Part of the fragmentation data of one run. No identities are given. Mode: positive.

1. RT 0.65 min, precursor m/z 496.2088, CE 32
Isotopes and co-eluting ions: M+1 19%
HIGH (over 25%) at m/z 104.107, 258.110.
MID (5 to 25%) at m/z 125.000, 184.073.
LOW (up to 5%) at m/z 86.096, 258.047, 258.174.

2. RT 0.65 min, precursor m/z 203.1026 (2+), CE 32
HIGH (over 25%) at m/z 112.112, 129.139.
LOW (up to 5%) at m/z 58.065, 84.045, 84.081.

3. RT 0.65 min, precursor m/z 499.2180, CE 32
HIGH (over 25%) at m/z 261.087.
LOW (up to 5%) at m/z 239.106.

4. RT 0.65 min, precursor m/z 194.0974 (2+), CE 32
HIGH (over 25%) at m/z 84.045, 118.086, 119.090.
MID (5 to 25%) at m/z 84.081, 125.468, 129.102, 130.086, 215.720, 253.579, 258.144, 265.965, 302.819.

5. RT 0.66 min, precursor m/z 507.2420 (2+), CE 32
HIGH (over 25%) at m/z 110.072, 507.243.
MID (5 to 25%) at m/z 84.081, 253.092, 328.659, 392.707, 393.209, 404.228, 443.188, 498.237, 498.728, 499.228, 532.324, 647.348.

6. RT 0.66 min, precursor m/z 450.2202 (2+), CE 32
HIGH (over 25%) at m/z 110.071, 253.093, 450.221.
MID (5 to 25%) at m/z 136.087, 225.100, 236.067, 386.174, 392.704, 393.208, 441.215, 441.716, 519.252, 532.325, 647.344.

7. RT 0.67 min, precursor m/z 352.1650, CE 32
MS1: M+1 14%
HIGH (over 25%) at m/z 114.066, 239.106.
LOW (up to 5%) at m/z 131.118.

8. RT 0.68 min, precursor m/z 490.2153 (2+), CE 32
HIGH (over 25%) at m/z 110.071, 490.215.
MID (5 to 25%) at m/z 84.045, 84.081, 88.039, 129.102, 133.061, 148.061, 167.093, 195.088, 244.093, 276.155, 416.688, 481.210.

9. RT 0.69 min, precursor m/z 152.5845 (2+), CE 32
HIGH (over 25%) at m/z 84.044, 121.069, 175.119.
MID (5 to 25%) at m/z 56.050, 60.056, 70.065, 85.029, 98.065, 112.087, 116.071, 129.582, 130.098, 158.091, 176.122.

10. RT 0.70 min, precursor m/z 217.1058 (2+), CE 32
HIGH (over 25%) at m/z 84.044, 175.119, 286.151.
MID (5 to 25%) at m/z 70.065, 102.055, 116.071, 199.096, 287.151, 304.162.
LOW (up to 5%) at m/z 143.579, 154.062, 208.101, 227.102, 269.124.

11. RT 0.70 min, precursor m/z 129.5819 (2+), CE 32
HIGH (over 25%) at m/z 83.060, 84.045.
MID (5 to 25%) at m/z 70.065, 84.081, 112.112.
LOW (up to 5%) at m/z 56.050, 85.029, 108.331, 150.117, 175.118, 213.546.

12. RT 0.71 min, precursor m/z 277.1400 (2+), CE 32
HIGH (over 25%) at m/z 84.081, 110.071, 129.102, 195.088, 277.141.
MID (5 to 25%) at m/z 70.065, 88.040, 127.086, 134.044, 147.113, 148.116, 219.627, 226.155, 268.627.

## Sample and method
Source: Homo sapiens
Instrument: Thermo Q Exactive HF-X Orbitrap
Preparation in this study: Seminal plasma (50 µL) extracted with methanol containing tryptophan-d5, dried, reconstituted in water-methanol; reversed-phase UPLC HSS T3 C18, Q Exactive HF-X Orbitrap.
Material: seminal plasma
Clinical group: low semen quality
Birth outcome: Not-live birth
Sample: seminal quality: LSQ
Data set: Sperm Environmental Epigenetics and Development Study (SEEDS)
